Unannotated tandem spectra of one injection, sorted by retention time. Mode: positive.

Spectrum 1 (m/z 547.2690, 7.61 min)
(529.412, 100)
(530.427, 63)
(491.242, 38)
(503.589, 15)
(487.249, 12)
(528.404, 11)
(489.208, 10)
(471.488, 5)
(511.543, 5)
(486.364, 4)
(490.561, 4)
(470.387, 3)

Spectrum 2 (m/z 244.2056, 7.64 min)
(226.216, 100)
(216.111, 25)
(227.118, 23)
(184.106, 19)
(230.282, 15)
(202.066, 13)
(186.028, 13)
(121.080, 11)
(181.125, 7)
(208.944, 7)
(123.127, 6)
(148.967, 4)
(112.034, 4)
(170.157, 4)

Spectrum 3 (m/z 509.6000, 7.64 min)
(192.096, 100)
(191.090, 81)
(163.117, 59)
(210.129, 49)
(209.122, 46)
(162.111, 30)
(193.102, 23)
(164.123, 22)
(133.084, 10)
(190.083, 9)
(321.029, 4)
(191.111, 3)
(134.090, 3)

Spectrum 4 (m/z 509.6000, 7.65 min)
(210.120, 100)
(209.116, 90)
(192.099, 53)
(490.664, 51)
(191.106, 44)
(162.119, 16)
(163.117, 16)
(193.089, 13)
(453.130, 10)
(190.116, 6)
(489.668, 4)
(149.097, 4)
(211.186, 4)
(150.118, 4)
(335.150, 4)
(164.138, 3)
(133.098, 3)

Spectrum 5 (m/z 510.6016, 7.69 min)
(192.095, 100)
(193.100, 75)
(210.129, 58)
(211.133, 50)
(163.117, 46)
(164.122, 41)
(191.089, 39)
(194.106, 15)
(165.127, 14)
(162.110, 8)
(133.084, 4)
(493.588, 4)
(212.139, 3)
(492.593, 3)

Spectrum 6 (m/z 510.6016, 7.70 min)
(210.134, 100)
(493.559, 78)
(211.100, 73)
(192.125, 46)
(193.097, 35)
(191.128, 17)
(163.121, 16)
(164.103, 12)
(194.085, 8)
(494.315, 6)
(150.094, 4)
(212.061, 4)
(209.254, 4)
(162.110, 3)

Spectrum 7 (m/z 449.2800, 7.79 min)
(416.398, 100)
(417.370, 97)
(431.428, 80)
(413.379, 22)
(430.424, 22)
(393.129, 19)
(415.403, 11)
(221.211, 11)
(149.059, 9)
(389.407, 8)
(432.324, 7)
(391.189, 7)
(291.172, 6)
(141.060, 5)
(273.178, 5)
(290.147, 5)
(412.385, 3)
(407.344, 3)
(85.107, 3)
(239.184, 3)

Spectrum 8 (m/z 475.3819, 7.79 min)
(192.096, 100)
(191.090, 89)
(209.122, 67)
(163.117, 46)
(162.111, 23)
(429.378, 7)
(190.084, 6)
(133.084, 4)
(428.372, 4)
(134.090, 3)
(150.085, 3)

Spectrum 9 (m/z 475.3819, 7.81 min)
(209.099, 100)
(457.312, 35)
(191.065, 27)
(192.081, 24)
(456.362, 23)
(429.365, 16)
(208.110, 15)
(428.372, 10)
(163.114, 7)
(162.097, 4)
(190.106, 4)

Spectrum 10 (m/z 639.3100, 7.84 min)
(583.249, 100)
(527.187, 31)
(582.246, 27)
(526.184, 16)
(639.312, 16)
(394.090, 9)
(395.092, 7)
(393.087, 5)
(337.024, 3)
(471.123, 3)
(338.027, 3)

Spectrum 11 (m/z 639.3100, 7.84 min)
(582.385, 100)
(583.187, 86)
(581.593, 18)
(526.176, 3)

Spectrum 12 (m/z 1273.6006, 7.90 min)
(581.243, 100)
(637.306, 29)
(525.180, 24)
(393.087, 9)
(337.023, 6)

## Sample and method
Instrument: LTQ Velos ETD
Study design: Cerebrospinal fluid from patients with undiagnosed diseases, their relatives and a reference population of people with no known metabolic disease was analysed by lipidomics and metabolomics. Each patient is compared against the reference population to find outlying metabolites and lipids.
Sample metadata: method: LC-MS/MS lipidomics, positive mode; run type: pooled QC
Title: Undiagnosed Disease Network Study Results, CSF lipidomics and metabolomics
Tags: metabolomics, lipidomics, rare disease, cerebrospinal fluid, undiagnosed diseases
